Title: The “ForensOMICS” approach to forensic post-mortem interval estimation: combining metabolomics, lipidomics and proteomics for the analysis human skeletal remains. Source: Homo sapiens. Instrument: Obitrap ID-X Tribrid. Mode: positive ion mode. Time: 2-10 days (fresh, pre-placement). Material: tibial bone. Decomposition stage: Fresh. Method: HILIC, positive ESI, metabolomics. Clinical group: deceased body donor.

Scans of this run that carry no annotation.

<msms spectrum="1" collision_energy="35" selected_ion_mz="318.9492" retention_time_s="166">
<x>58.000 115.153 126.131 129.994 170.969 207.128 296.024</x>
<RelativeIntensity>13 13 14 15 100 16 14</RelativeIntensity>
</msms>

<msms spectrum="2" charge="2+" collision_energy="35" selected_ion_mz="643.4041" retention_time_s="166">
<x>133.085 134.089 173.458 173.467 177.111 199.124 199.626 207.338 221.138 221.639 243.151 265.163 353.216 635.391 879.181 1076.641 1093.676 1094.671</x>
<RelativeIntensity>100 12 20 9 37 7 6 6 19 10 7 6 7 6 6 6 7 7</RelativeIntensity>
</msms>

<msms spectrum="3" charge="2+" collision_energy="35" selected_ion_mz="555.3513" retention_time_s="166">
<x>133.085 173.462 177.111 221.137 236.180 239.149 265.164 324.943 330.919 369.669 401.077 413.466 433.717 434.867 448.078 560.010 639.889 642.384</x>
<RelativeIntensity>100 95 48 23 10 11 10 11 10 10 11 10 10 11 10 11 10 12</RelativeIntensity>
</msms>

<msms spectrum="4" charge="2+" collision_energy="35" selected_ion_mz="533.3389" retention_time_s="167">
<x>102.067 133.085 159.416 173.461 177.111 199.124 221.138 265.163 275.411 315.461 328.265 332.700 385.239 396.838 434.617 580.285 627.719 699.168</x>
<RelativeIntensity>12 100 10 68 57 25 34 12 10 11 11 10 11 11 10 11 11 11</RelativeIntensity>
</msms>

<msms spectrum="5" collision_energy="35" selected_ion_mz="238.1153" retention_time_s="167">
<x>60.668 62.429 64.013 65.842 67.862 79.818 87.595 92.001 99.173 106.626 121.511 145.414 165.549 167.649 173.461 185.280 199.496 238.115</x>
<RelativeIntensity>11 9 10 12 12 11 10 10 13 10 12 13 11 14 49 13 10 100</RelativeIntensity>
</msms>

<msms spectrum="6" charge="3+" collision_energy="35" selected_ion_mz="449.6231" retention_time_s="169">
<x>133.085 147.334 147.342 147.352 147.363 147.372 155.098 173.460 177.111 252.193 268.555 332.039 454.531 459.664 530.589 775.759 886.449 965.892</x>
<RelativeIntensity>100 19 19 31 25 19 22 45 45 20 19 21 19 19 20 24 20 20</RelativeIntensity>
</msms>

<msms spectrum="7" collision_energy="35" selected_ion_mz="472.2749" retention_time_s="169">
<x>73.792 86.096 119.458 155.227 173.455 173.465 266.853 368.674</x>
<RelativeIntensity>20 28 18 17 47 100 16 17</RelativeIntensity>
</msms>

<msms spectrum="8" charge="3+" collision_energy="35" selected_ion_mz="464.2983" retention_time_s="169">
<x>124.080 131.070 133.085 173.455 173.465 177.104 177.111 199.125 199.626 221.137 243.150 265.164 283.174 353.215 397.243 447.404 547.333 591.357</x>
<RelativeIntensity>13 6 100 12 23 7 53 22 7 26 8 8 7 8 7 15 6 6</RelativeIntensity>
</msms>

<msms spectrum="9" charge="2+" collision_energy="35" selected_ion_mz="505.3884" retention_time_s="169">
<x>116.214 120.080 133.085 133.260 140.112 142.966 164.524 173.463 177.111 221.138 236.587 243.348 243.833 249.915 303.788 362.223 503.305 648.199</x>
<RelativeIntensity>11 16 100 13 13 11 13 51 44 23 13 13 11 13 17 25 17 13</RelativeIntensity>
</msms>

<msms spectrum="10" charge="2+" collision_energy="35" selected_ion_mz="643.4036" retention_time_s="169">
<x>133.085 173.464 177.111 199.124 221.137 243.151 309.190 353.216 397.243 634.890 635.392 828.512 872.539 916.561 960.587 1004.618 1048.640 1049.646</x>
<RelativeIntensity>100 11 52 27 40 24 10 11 14 9 13 10 15 10 13 10 8 10</RelativeIntensity>
</msms>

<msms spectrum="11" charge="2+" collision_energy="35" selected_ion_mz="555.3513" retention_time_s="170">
<x>120.001 129.022 133.085 147.339 147.349 147.359 147.369 173.458 173.465 177.111 221.137 306.557 389.035 438.603 546.837 565.425 882.129 902.865</x>
<RelativeIntensity>15 16 100 27 23 30 28 27 19 26 28 15 18 18 29 17 20 19</RelativeIntensity>
</msms>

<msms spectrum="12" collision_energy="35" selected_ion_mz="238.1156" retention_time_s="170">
<x>118.926 153.104 196.050 220.132 238.115</x>
<RelativeIntensity>13 10 14 14 100</RelativeIntensity>
</msms>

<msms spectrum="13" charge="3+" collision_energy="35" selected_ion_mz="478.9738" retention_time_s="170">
<x>124.080 133.085 134.089 147.353 147.363 155.099 173.464 177.111 178.115 199.125 221.137 221.639 243.150 265.164 345.229 463.398 535.599 1346.113</x>
<RelativeIntensity>6 100 9 7 8 8 7 52 7 12 19 11 7 9 6 10 5 5</RelativeIntensity>
</msms>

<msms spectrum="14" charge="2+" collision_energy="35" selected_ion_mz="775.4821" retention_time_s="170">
<x>131.069 133.085 134.089 173.460 175.096 177.111 199.124 221.137 243.150 265.163 283.174 371.228 767.467 775.480 1136.703 1180.715 1225.750 1356.828</x>
<RelativeIntensity>8 100 10 44 11 48 9 31 7 8 8 7 8 14 8 10 10 7</RelativeIntensity>
</msms>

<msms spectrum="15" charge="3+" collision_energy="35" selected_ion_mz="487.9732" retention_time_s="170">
<x>133.085 145.649 173.457 173.467 173.702 177.111 197.432 221.138 287.923 301.847 344.152 411.093 552.535 694.624 871.522 982.541 1129.019</x>
<RelativeIntensity>34 12 100 36 14 14 17 17 15 17 18 19 19 18 20 21 20</RelativeIntensity>
</msms>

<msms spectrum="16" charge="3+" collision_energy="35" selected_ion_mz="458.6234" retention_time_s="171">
<x>125.101 127.228 133.085 144.102 154.677 157.707 173.460 184.306 192.677 231.702 238.876 274.296 278.288 328.138 368.167 429.906 453.422 1041.542</x>
<RelativeIntensity>30 32 85 32 32 30 100 32 35 37 36 39 35 36 42 38 40 48</RelativeIntensity>
</msms>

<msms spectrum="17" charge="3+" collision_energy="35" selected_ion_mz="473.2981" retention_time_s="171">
<x>133.085 140.537 147.336 147.346 147.356 147.365 147.375 164.103 170.304 173.460 258.212 261.427 269.783 309.858 910.995 912.538 968.970 970.969</x>
<RelativeIntensity>58 45 49 64 93 89 59 55 49 100 48 47 66 52 59 65 58 57</RelativeIntensity>
</msms>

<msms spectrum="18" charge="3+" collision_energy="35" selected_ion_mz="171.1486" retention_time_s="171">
<x>72.080 114.091 121.632 131.117 143.442 147.346 147.356 147.367 147.377 148.454 161.861 173.078 173.458 173.465 196.744 298.785 422.725 455.224</x>
<RelativeIntensity>21 100 11 29 8 12 25 16 11 9 9 10 19 10 9 9 8 9</RelativeIntensity>
</msms>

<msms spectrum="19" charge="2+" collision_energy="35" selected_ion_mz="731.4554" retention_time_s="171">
<x>133.085 134.089 139.240 158.649 161.350 165.274 168.229 171.281 173.459 177.111 199.124 221.138 236.139 303.111 572.127 723.442 1048.648 1224.766</x>
<RelativeIntensity>70 9 6 7 8 8 8 7 100 17 11 25 7 8 9 10 12 10</RelativeIntensity>
</msms>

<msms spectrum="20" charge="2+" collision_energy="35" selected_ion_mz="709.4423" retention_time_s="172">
<x>128.146 133.085 169.792 173.456 173.466 177.111 188.375 214.127 221.138 224.184 242.293 254.863 255.443 267.644 278.520 348.046 580.670</x>
<RelativeIntensity>12 59 14 100 94 43 18 17 18 16 14 17 15 17 16 18 18</RelativeIntensity>
</msms>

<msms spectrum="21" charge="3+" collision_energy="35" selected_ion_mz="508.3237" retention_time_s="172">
<x>133.085 155.098 173.455 173.465 175.096 177.111 199.124 221.138 225.436 243.150 262.878 265.163 353.216 794.267 1289.113 1324.549 1388.000 1449.079</x>
<RelativeIntensity>100 10 26 70 7 66 13 44 10 8 7 15 9 9 9 9 8 8</RelativeIntensity>
</msms>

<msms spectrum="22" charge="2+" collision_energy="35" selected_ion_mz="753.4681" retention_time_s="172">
<x>129.159 133.085 173.461 173.967 174.837 177.111 201.747 221.137 221.639 223.752 232.776 251.663 369.499 397.243 485.717 588.738 726.378 1092.684</x>
<RelativeIntensity>8 71 100 10 9 41 9 18 9 13 11 12 13 13 11 12 14 14</RelativeIntensity>
</msms>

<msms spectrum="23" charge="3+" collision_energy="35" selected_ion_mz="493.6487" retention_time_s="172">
<x>127.045 133.085 134.089 138.812 155.098 173.460 177.111 221.137 243.150 243.652 297.667 395.120 449.956 700.251 719.904 734.502 740.908 1250.163</x>
<RelativeIntensity>8 76 8 7 9 100 48 11 14 9 10 10 10 9 9 10 10 10</RelativeIntensity>
</msms>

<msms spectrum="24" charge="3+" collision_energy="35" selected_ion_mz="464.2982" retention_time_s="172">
<x>133.085 147.357 147.367 173.458 173.465 177.111 199.124 221.137 399.378 447.403 472.264 479.164 635.379 823.002 965.565 1077.781 1249.124 1264.797</x>
<RelativeIntensity>100 17 11 13 16 57 20 32 11 36 10 10 11 10 10 11 13 12</RelativeIntensity>
</msms>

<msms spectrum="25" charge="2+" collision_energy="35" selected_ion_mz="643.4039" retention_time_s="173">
<x>117.091 124.080 131.070 133.085 173.455 173.464 177.111 199.124 221.137 243.150 265.164 634.892 635.385 778.778 916.556 960.597 1004.618 1019.590</x>
<RelativeIntensity>10 10 9 100 16 51 47 14 25 20 11 9 11 10 11 12 11 9</RelativeIntensity>
</msms>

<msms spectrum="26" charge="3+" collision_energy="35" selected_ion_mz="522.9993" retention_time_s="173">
<x>133.085 134.089 155.098 173.457 173.466 177.111 178.114 199.124 199.626 221.137 221.639 229.650 243.150 243.653 265.164 283.174 309.189 353.216</x>
<RelativeIntensity>100 12 10 12 8 56 10 17 6 28 11 6 12 6 10 9 7 6</RelativeIntensity>
</msms>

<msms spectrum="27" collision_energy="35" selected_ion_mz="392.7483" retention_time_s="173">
<x>89.059 100.123 100.851 144.126 147.142 151.096 177.879 348.997</x>
<RelativeIntensity>100 56 63 66 71 64 79 67</RelativeIntensity>
</msms>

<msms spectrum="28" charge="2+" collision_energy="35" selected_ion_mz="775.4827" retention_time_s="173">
<x>131.070 133.085 134.089 173.460 177.111 199.124 221.137 229.650 243.151 309.190 397.242 767.470 775.479 960.590 1092.666 1136.692 1181.721 1224.746</x>
<RelativeIntensity>10 100 8 40 56 16 34 11 7 7 9 17 15 8 9 10 7 8</RelativeIntensity>
</msms>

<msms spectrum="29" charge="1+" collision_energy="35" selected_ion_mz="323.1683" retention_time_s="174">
<x>68.094 70.065 178.177 179.974 300.273 323.168</x>
<RelativeIntensity>8 11 8 8 7 100</RelativeIntensity>
</msms>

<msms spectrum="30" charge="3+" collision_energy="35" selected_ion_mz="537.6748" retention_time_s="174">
<x>146.093 155.098 173.463 175.096 177.111 199.124 221.137 221.639 239.148 243.150 243.652 265.163 283.174 309.189 353.217 679.408 696.438 740.461</x>
<RelativeIntensity>13 20 25 15 100 39 57 25 16 26 11 23 16 19 24 13 12 12</RelativeIntensity>
</msms>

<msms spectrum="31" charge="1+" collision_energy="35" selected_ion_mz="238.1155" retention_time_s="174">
<x>86.020 105.998 125.110 238.115</x>
<RelativeIntensity>10 11 11 100</RelativeIntensity>
</msms>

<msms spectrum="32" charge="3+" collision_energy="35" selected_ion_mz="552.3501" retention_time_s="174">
<x>155.098 173.463 175.096 177.111 178.115 199.124 199.626 221.137 221.639 222.140 229.651 243.150 265.163 283.174 309.190 397.243 536.458 679.411</x>
<RelativeIntensity>16 17 10 100 10 32 12 57 14 10 9 15 16 16 16 15 14 10</RelativeIntensity>
</msms>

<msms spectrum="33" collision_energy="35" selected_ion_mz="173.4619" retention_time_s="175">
<x>55.087 114.091 120.062 146.945</x>
<RelativeIntensity>10 100 9 10</RelativeIntensity>
</msms>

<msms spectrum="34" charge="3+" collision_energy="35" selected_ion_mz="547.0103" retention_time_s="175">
<x>147.342 147.350 147.360 147.368 147.387 173.457 173.465 184.179 189.172 209.647 228.004 246.496 503.767 647.526 1128.959 1143.928 1355.632 1521.803</x>
<RelativeIntensity>74 55 100 93 52 53 50 49 55 44 43 49 51 46 53 60 53 57</RelativeIntensity>
</msms>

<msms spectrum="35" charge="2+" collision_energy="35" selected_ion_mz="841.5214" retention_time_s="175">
<x>173.457 177.111 178.115 199.125 221.137 309.191 339.502 460.149 507.435 513.057 578.727 592.507 757.057 834.505 1314.804 1625.938 1626.929 1650.170</x>
<RelativeIntensity>65 100 23 23 33 22 22 21 21 24 21 22 22 34 35 56 62 26</RelativeIntensity>
</msms>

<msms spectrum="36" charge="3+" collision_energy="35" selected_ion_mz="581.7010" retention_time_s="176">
<x>155.098 173.456 173.465 175.096 177.111 178.115 199.124 207.638 221.137 221.639 229.651 243.151 243.652 265.164 309.189 537.534 679.409 767.464</x>
<RelativeIntensity>13 38 49 13 100 11 26 11 59 18 11 19 11 17 16 15 11 11</RelativeIntensity>
</msms>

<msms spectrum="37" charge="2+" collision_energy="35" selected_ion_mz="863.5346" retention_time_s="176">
<x>175.096 177.111 199.124 219.122 221.137 221.639 243.150 251.665 309.190 397.242 855.019 855.521 863.532 1136.692 1400.857 1445.880 1489.913 1669.966</x>
<RelativeIntensity>21 100 30 14 52 15 16 15 18 15 17 31 24 16 14 15 15 16</RelativeIntensity>
</msms>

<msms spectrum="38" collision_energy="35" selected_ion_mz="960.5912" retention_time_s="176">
<x>103.065 115.956 264.256 297.895 337.270 431.427 454.251</x>
<RelativeIntensity>35 41 58 61 100 59 67</RelativeIntensity>
</msms>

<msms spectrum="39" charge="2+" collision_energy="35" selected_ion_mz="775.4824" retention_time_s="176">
<x>131.070 133.085 134.088 173.455 173.465 173.473 175.096 177.111 207.637 221.138 221.638 353.216 371.101 388.074 458.239 767.976 920.883 1137.710</x>
<RelativeIntensity>16 97 13 71 100 14 12 52 15 17 15 15 14 14 16 27 14 20</RelativeIntensity>
</msms>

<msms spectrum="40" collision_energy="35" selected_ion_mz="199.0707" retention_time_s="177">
<x>147.331 147.340 147.350 147.357 147.367 147.375 147.384 147.393 161.871 169.627 170.443 173.461 181.096 182.153</x>
<RelativeIntensity>37 51 40 88 68 77 54 35 38 38 36 100 45 46</RelativeIntensity>
</msms>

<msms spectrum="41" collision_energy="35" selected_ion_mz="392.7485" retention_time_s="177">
<x>65.996 81.879 89.059 99.035 138.884 272.146</x>
<RelativeIntensity>42 40 100 47 46 52</RelativeIntensity>
</msms>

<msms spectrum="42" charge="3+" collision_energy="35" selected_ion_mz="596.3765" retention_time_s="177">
<x>155.098 173.456 173.465 175.095 177.111 199.125 221.137 221.639 229.651 243.151 309.189 314.195 482.575 645.752 661.473 828.516 1003.870 1092.666</x>
<RelativeIntensity>15 51 91 17 100 39 90 18 34 20 17 15 18 15 16 15 16 18</RelativeIntensity>
</msms>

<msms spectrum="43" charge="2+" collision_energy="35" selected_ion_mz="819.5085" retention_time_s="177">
<x>173.463 175.096 177.111 199.124 221.137 229.651 309.189 397.243 810.988 811.496 819.509 1035.699 1136.697 1180.721 1181.736 1225.765 1401.861 1438.596</x>
<RelativeIntensity>50 17 100 33 63 19 16 15 16 35 32 17 20 23 18 17 26 15</RelativeIntensity>
</msms>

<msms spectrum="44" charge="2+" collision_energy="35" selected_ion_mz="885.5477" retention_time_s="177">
<x>173.459 175.096 177.111 199.125 221.137 243.150 251.664 265.164 309.190 353.215 877.032 885.547 1224.753 1268.781 1356.829 1444.879 1488.905 1532.939</x>
<RelativeIntensity>73 24 98 34 80 21 36 21 21 22 38 100 28 29 30 24 25 22</RelativeIntensity>
</msms>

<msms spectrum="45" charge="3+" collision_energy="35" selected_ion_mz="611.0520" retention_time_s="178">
<x>155.098 173.455 173.464 175.096 177.111 199.124 221.137 229.650 243.151 265.164 353.216 766.961 811.490 916.565 959.081 1199.263 1595.298 1616.179</x>
<RelativeIntensity>15 24 100 17 89 19 63 18 24 24 18 14 16 14 13 16 16 16</RelativeIntensity>
</msms>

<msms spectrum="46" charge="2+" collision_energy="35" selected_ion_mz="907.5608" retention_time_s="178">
<x>173.460 177.111 199.124 221.137 266.764 353.217 368.139 410.033 410.101 424.974 537.738 585.317 791.156 899.047 907.553 1125.019 1276.281 1474.552</x>
<RelativeIntensity>100 28 7 14 7 8 6 7 6 7 6 7 6 7 20 8 7 9</RelativeIntensity>
</msms>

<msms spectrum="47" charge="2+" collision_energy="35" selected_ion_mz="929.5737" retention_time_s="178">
<x>171.950 172.501 173.461 176.190 177.111 206.687 221.138 229.651 258.262 293.512 296.494 306.634 316.442 376.624 469.712 568.251 929.572 1092.670</x>
<RelativeIntensity>16 16 100 15 80 17 32 20 17 16 17 17 17 18 22 18 64 18</RelativeIntensity>
</msms>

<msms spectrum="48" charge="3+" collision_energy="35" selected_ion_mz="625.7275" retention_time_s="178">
<x>161.116 173.460 175.096 177.111 199.125 207.637 221.137 229.650 243.150 251.664 265.163 270.839 273.677 309.190 353.216 828.513 1285.235 1427.642</x>
<RelativeIntensity>14 100 14 95 28 15 91 20 29 17 21 16 23 19 18 20 14 14</RelativeIntensity>
</msms>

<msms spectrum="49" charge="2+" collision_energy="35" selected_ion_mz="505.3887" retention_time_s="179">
<x>133.085 162.600 173.457 173.467 177.111 181.149 183.470 187.873 214.461 221.138 236.859 247.416 312.845 341.341 362.221 483.102 547.329 591.359</x>
<RelativeIntensity>100 14 100 51 61 15 14 13 15 19 15 16 16 16 58 16 21 38</RelativeIntensity>
</msms>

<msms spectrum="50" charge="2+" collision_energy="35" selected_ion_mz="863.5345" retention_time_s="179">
<x>173.453 173.464 175.096 177.111 199.124 221.137 221.639 243.151 265.164 309.189 488.159 751.802 855.514 863.535 1269.769 1400.856 1401.858 1474.518</x>
<RelativeIntensity>28 100 14 69 14 31 12 12 12 13 12 13 15 25 14 13 14 13</RelativeIntensity>
</msms>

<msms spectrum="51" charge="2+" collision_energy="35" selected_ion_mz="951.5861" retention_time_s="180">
<x>173.458 177.112 221.137 353.215 365.002 511.036 520.990 567.243 569.329 572.926 600.736 643.674 787.345 951.582 958.265 1233.666 1308.414 1757.558</x>
<RelativeIntensity>100 84 77 56 55 57 51 48 54 55 49 50 49 89 53 53 60 60</RelativeIntensity>
</msms>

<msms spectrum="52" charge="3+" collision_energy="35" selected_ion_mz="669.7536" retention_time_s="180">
<x>171.139 173.464 177.111 178.282 189.892 199.124 221.137 265.164 283.174 295.632 309.190 351.466 353.216 490.555 864.231 1521.278 1553.006 1916.746</x>
<RelativeIntensity>18 21 100 18 18 42 84 23 25 18 21 21 22 21 23 24 25 30</RelativeIntensity>
</msms>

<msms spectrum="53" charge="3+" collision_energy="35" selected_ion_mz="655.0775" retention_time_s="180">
<x>173.463 177.111 177.711 179.127 221.096 221.137 243.150 339.615 705.384 798.941 1005.618 1170.119 1207.562 1904.234</x>
<RelativeIntensity>86 100 21 20 20 51 33 22 24 27 29 26 29 27</RelativeIntensity>
</msms>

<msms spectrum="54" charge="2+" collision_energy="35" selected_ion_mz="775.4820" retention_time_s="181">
<x>133.085 141.620 156.873 173.458 173.467 173.906 177.111 185.569 199.124 208.140 221.138 237.025 293.024 307.709 767.472 1080.250 1199.076 1311.301</x>
<RelativeIntensity>47 6 6 100 28 6 18 6 12 7 15 7 7 8 7 8 7 8</RelativeIntensity>
</msms>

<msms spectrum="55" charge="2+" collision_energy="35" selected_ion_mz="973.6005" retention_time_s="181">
<x>156.215 163.015 173.464 183.609 186.331 195.153 368.910 444.335 519.635 546.920 673.249 773.850 1117.139 1825.739</x>
<RelativeIntensity>36 44 100 37 42 45 44 51 49 54 57 53 73 54</RelativeIntensity>
</msms>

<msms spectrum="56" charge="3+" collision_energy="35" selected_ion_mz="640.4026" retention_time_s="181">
<x>154.520 171.153 173.463 177.111 199.124 206.580 221.137 273.677 332.706 348.960 386.652 452.160 462.549 789.529 851.412 1229.619</x>
<RelativeIntensity>19 22 63 100 63 23 46 29 23 29 28 27 28 30 27 32</RelativeIntensity>
</msms>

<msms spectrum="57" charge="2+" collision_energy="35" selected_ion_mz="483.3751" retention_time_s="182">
<x>133.085 147.337 147.345 147.355 147.366 147.374 156.604 163.375 173.464 197.128 221.137 229.078 283.174 352.111 403.629 424.188 472.021 869.776</x>
<RelativeIntensity>100 56 49 68 42 50 37 35 67 58 41 37 56 41 37 41 37 41</RelativeIntensity>
</msms>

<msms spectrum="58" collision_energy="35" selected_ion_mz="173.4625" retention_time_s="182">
<x>52.976 58.891 68.169 70.065 99.456 120.471 173.460</x>
<RelativeIntensity>17 13 12 16 15 15 100</RelativeIntensity>
</msms>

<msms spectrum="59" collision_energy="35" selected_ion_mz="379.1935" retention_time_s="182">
<x>89.059 99.023 300.135 356.320 379.193</x>
<RelativeIntensity>5 5 4 4 100</RelativeIntensity>
</msms>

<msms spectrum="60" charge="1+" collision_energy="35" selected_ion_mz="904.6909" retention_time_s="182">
<x>114.991 133.085 144.963 151.989 176.120 241.045 642.749 783.000</x>
<RelativeIntensity>37 100 42 50 47 50 63 57</RelativeIntensity>
</msms>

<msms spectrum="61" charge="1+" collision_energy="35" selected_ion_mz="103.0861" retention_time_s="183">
<x>86.060</x>
<RelativeIntensity>100</RelativeIntensity>
</msms>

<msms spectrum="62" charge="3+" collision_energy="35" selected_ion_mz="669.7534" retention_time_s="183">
<x>171.615 172.111 173.459 177.111 198.568 199.124 221.137 229.650 242.717 270.838 272.557 275.160 310.141 353.215 569.784 698.564 990.521 1268.475</x>
<RelativeIntensity>21 21 58 100 23 25 70 24 23 29 22 26 22 31 28 22 23 34</RelativeIntensity>
</msms>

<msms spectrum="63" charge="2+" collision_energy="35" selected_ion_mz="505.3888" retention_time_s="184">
<x>131.538 133.085 137.418 137.513 158.976 173.463 177.111 192.740 221.137 243.150 264.494 362.222 454.111 482.716 503.769 552.601 591.356 594.741</x>
<RelativeIntensity>8 68 9 9 9 100 36 10 15 11 10 37 13 14 14 12 15 11</RelativeIntensity>
</msms>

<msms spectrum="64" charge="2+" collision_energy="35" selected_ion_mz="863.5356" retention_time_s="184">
<x>147.342 147.351 147.360 147.369 147.378 168.109 173.456 173.464 177.111 204.391 330.321 378.213 592.186 593.731 916.281 930.719 957.144 1155.120</x>
<RelativeIntensity>72 99 95 90 52 53 100 89 69 60 58 63 57 61 66 64 62 73</RelativeIntensity>
</msms>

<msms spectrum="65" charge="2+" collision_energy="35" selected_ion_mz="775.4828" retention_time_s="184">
<x>133.085 163.290 173.463 177.111 186.794 226.605 244.099 257.639 273.676 319.719 346.761 349.694 353.216 355.068 457.440 488.914 775.487 1032.457</x>
<RelativeIntensity>73 14 100 34 14 14 13 15 19 14 15 17 18 17 14 15 22 15</RelativeIntensity>
</msms>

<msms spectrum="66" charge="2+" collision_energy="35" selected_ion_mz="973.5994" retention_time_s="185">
<x>165.160 165.507 173.463 177.111 185.725 215.475 264.966 317.730 339.760 1035.703 1318.551 1755.198 1863.934</x>
<RelativeIntensity>40 40 100 43 44 47 45 49 46 59 53 61 57</RelativeIntensity>
</msms>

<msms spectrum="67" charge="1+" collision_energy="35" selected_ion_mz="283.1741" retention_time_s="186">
<x>61.060 70.065 89.059 91.961</x>
<RelativeIntensity>50 100 65 58</RelativeIntensity>
</msms>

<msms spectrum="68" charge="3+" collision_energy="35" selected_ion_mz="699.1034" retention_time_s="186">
<x>172.551 173.462 177.112 180.242 180.993 252.133 324.169 324.254 414.270 747.179 791.179 983.521 1209.036 1249.641 1964.533 1969.274</x>
<RelativeIntensity>35 100 56 40 43 46 43 45 47 49 50 52 51 61 51 50</RelativeIntensity>
</msms>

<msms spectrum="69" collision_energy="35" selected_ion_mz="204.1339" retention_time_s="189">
<x>55.895 59.930 75.971 84.080 98.060 116.951 159.076 180.955 188.106 204.138</x>
<RelativeIntensity>27 30 27 65 62 100 31 50 31 100</RelativeIntensity>
</msms>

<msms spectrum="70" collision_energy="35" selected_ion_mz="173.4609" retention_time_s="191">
<x>73.966 89.638 99.881 147.333 147.341 147.351 147.359 147.368 147.377 173.458</x>
<RelativeIntensity>32 32 34 35 32 63 100 71 49 62</RelativeIntensity>
</msms>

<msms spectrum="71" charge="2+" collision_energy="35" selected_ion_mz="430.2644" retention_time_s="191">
<x>103.038 129.102 133.085 133.548 141.046 152.761 173.460 177.111 197.025 207.123 244.978 296.159 353.349 357.623 385.207 400.127 419.205 430.264</x>
<RelativeIntensity>65 11 52 11 12 11 100 16 11 16 12 30 14 15 81 15 18 58</RelativeIntensity>
</msms>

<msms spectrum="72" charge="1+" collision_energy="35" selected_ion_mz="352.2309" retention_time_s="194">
<x>162.912 249.193 267.901 292.199 330.302 352.231</x>
<RelativeIntensity>4 20 5 84 5 100</RelativeIntensity>
</msms>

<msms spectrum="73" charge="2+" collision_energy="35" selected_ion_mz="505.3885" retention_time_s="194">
<x>133.085 147.341 147.350 147.360 147.370 147.379 173.457 173.465 177.111 199.124 199.675 221.137 362.221 421.626 502.053 503.305 589.294 904.089</x>
<RelativeIntensity>100 24 25 32 31 21 27 22 43 22 18 49 28 22 17 18 20 22</RelativeIntensity>
</msms>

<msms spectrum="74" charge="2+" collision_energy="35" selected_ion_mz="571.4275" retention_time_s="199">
<x>133.085 147.340 147.351 147.358 147.368 147.379 173.459 177.112 199.627 221.136 241.442 258.031 351.028 428.760 445.549 563.414 583.068 1111.714</x>
<RelativeIntensity>100 12 17 23 18 13 26 45 20 32 14 13 14 17 13 19 15 17</RelativeIntensity>
</msms>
